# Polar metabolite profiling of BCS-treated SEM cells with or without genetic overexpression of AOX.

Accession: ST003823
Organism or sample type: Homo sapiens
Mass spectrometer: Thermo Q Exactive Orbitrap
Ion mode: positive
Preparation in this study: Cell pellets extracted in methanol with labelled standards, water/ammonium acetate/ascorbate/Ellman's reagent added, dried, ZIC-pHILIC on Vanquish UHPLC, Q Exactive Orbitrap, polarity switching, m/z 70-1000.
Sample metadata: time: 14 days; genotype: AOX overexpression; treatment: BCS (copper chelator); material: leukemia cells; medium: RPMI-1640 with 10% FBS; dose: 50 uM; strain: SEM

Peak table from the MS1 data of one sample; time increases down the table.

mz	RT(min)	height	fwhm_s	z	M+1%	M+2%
505.068	12.48	8.2e4	21	-	-	-
507.960	12.48	5.7e4	18	-	-	-
112.050	12.48	4.9e4	31	-	-	-
133.060	12.48	4.8e4	20	-	-	-
706.648	12.51	4.4e4	20	-	-	-
328.073	12.53	3.4e5	11	1	11	-
263.086	12.53	1.0e5	11	-	-	-
344.047	12.53	8.1e4	11	-	-	-
117.074	12.53	5.2e4	15	-	-	-
306.092	12.56	4.6e5	11	1	10	-
218.987	12.56	5.4e4	14	-	-	-
370.095	12.58	4.6e4	11	-	-	-
164.128	12.58	3.9e4	82	-	-	-
115.086	12.61	2.3e5	17	-	-	-
407.041	12.61	6.0e4	12	-	-	-
402.085	12.63	6.9e4	15	-	-	-
70.065	12.63	5.4e4	21	-	-	-
142.948	12.63	4.0e4	273	-	-	-
453.953	12.66	3.9e4	23	-	-	-
407.983	12.69	5.9e4	26	-	-	-
221.003	12.71	7.3e4	43	-	-	-
231.097	12.71	7.2e4	20	-	-	-
216.086	12.71	7.1e4	20	-	-	-
185.128	12.71	5.6e4	34	-	-	-
369.247	12.74	1.7e5	18	1	18	-
147.076	12.74	1.5e5	6	-	-	-
424.100	12.74	1.2e5	11	-	-	-
830.669	12.74	6.0e4	14	-	-	-
440.941	12.74	5.4e4	12	-	-	-
536.005	12.76	4.2e4	22	-	-	-
584.135	12.79	6.9e4	23	-	-	-
621.312	12.84	6.7e4	26	-	-	-
830.418	12.84	5.0e4	69	-	-	-
830.586	12.84	4.6e4	14	-	-	-
261.993	12.87	3.9e4	14	-	-	-
161.128	12.89	5.1e5	20	1	7	-
144.102	12.89	2.1e5	20	-	-	-
405.007	13.05	6.9e4	12	-	-	-
526.996	13.05	4.1e4	17	-	-	-
545.964	13.07	2.1e5	22	1	28	-
